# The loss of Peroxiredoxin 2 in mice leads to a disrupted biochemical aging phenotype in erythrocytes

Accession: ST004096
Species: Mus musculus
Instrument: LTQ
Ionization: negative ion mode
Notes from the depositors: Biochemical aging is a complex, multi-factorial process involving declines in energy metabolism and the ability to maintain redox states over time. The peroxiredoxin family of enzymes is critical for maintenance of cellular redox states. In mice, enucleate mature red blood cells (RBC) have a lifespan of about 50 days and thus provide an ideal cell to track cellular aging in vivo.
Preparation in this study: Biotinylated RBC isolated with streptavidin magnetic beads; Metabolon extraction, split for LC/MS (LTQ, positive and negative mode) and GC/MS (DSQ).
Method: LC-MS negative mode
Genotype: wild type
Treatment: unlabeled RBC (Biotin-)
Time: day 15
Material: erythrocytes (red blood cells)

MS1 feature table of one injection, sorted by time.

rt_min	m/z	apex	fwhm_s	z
3.68	505.9	1.5e3	4	-
3.68	433.8	1.3e3	2	-
3.68	273.1	1.2e3	8	-
3.68	362.5	1.2e3	5	-
3.68	479.3	1.0e3	3	-
3.68	465.9	1.0e3	4	-
3.68	323.0	1.0e3	3	-
3.68	494.3	9.5e2	6	-
3.68	325.2	3.6e3	2	-
3.68	280.4	1.4e3	7	-
3.68	416.6	1.2e3	5	-
3.68	493.7	1.1e3	5	-
3.68	477.8	1.1e3	3	-
3.68	484.7	1.0e3	7	-
3.68	354.6	9.9e2	3	-
3.69	374.8	1.2e3	3	-
3.70	418.5	2.1e3	18	-
3.70	350.7	1.9e3	5	-
3.70	314.7	1.2e3	5	-
3.70	381.0	1.1e3	3	-
3.70	474.2	9.6e2	11	-
3.71	439.8	1.5e3	5	-
3.71	396.9	1.3e3	4	-
3.71	156.2	1.5e3	6	-
3.71	367.4	1.2e3	5	-
3.71	400.1	1.1e3	2	-
3.71	597.6	9.7e2	3	-
3.72	242.6	3.3e3	5	-
3.72	267.2	1.3e3	4	-
3.72	461.2	1.2e3	3	-
3.72	394.8	1.1e3	5	-
3.72	417.8	1.1e3	3	-
3.72	677.4	1.0e3	3	-
3.72	351.4	9.7e2	5	-
3.73	326.5	1.5e3	12	-
3.73	567.8	9.2e2	5	-
3.74	372.6	2.2e3	7	-
3.74	265.1	1.2e3	16	-
3.74	412.3	1.1e3	9	-
3.74	379.1	1.1e3	2	-
